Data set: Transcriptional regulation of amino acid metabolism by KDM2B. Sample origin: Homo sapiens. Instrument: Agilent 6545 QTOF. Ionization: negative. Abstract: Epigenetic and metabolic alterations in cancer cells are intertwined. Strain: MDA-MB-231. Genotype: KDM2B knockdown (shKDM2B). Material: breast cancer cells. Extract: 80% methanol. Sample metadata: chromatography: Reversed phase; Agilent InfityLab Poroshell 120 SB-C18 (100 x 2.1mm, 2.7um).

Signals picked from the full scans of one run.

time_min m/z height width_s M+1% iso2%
3.82 200.0476 7.6e4 4 - -
3.82 374.1568 6.9e4 4 20 -
3.82 209.0277 4.6e4 8 - -
3.82 421.2094 4.5e4 4 24 -
3.82 284.0009 3.9e4 6 - -
3.82 589.2833 3.7e4 4 23 -
3.83 219.0268 3.1e5 5 12 12
3.83 217.0344 1.7e5 5 - -
3.83 492.2455 1.2e5 4 28 -
3.83 210.0764 9.6e4 5 12 -
3.83 329.1503 9.1e4 3 21 -
3.83 98.9476 7.6e4 13 - -
3.83 203.0336 6.3e4 8 - -
3.83 234.0254 6.2e4 7 - -
3.83 318.0096 5.6e4 6 - -
3.83 202.0375 5.4e4 8 - -
3.83 188.0212 5.3e4 6 - -
3.83 320.1287 4.4e4 4 - -
3.83 241.0104 4.2e4 44 - -
3.83 216.0379 4.0e4 5 - -
3.83 160.0288 3.9e4 73 - -
3.83 212.0923 3.7e4 5 - -
3.84 294.0297 1.7e5 6 11 -
3.84 190.9973 1.5e5 3 - -
3.84 429.0762 1.4e5 5 19 31
3.84 214.0711 1.3e5 5 - -
3.84 180.0656 1.3e5 4 - -
3.84 263.0342 1.1e5 7 23 19
3.84 351.1333 6.5e4 4 26 -
3.84 474.0721 5.7e4 5 34 -
3.84 299.9728 5.6e4 7 - -
3.84 413.1040 5.1e4 5 28 -
3.84 235.0220 5.1e4 6 - -
3.84 419.0469 5.0e4 5 23 54
3.84 723.9783 4.8e4 5 31 -
3.84 143.0701 4.6e4 2 - -
3.84 593.1481 4.0e4 5 28 -
3.84 231.0867 4.0e4 19 - -
3.84 316.1513 4.0e4 5 - -
3.85 161.0252 1.6e5 123 - -
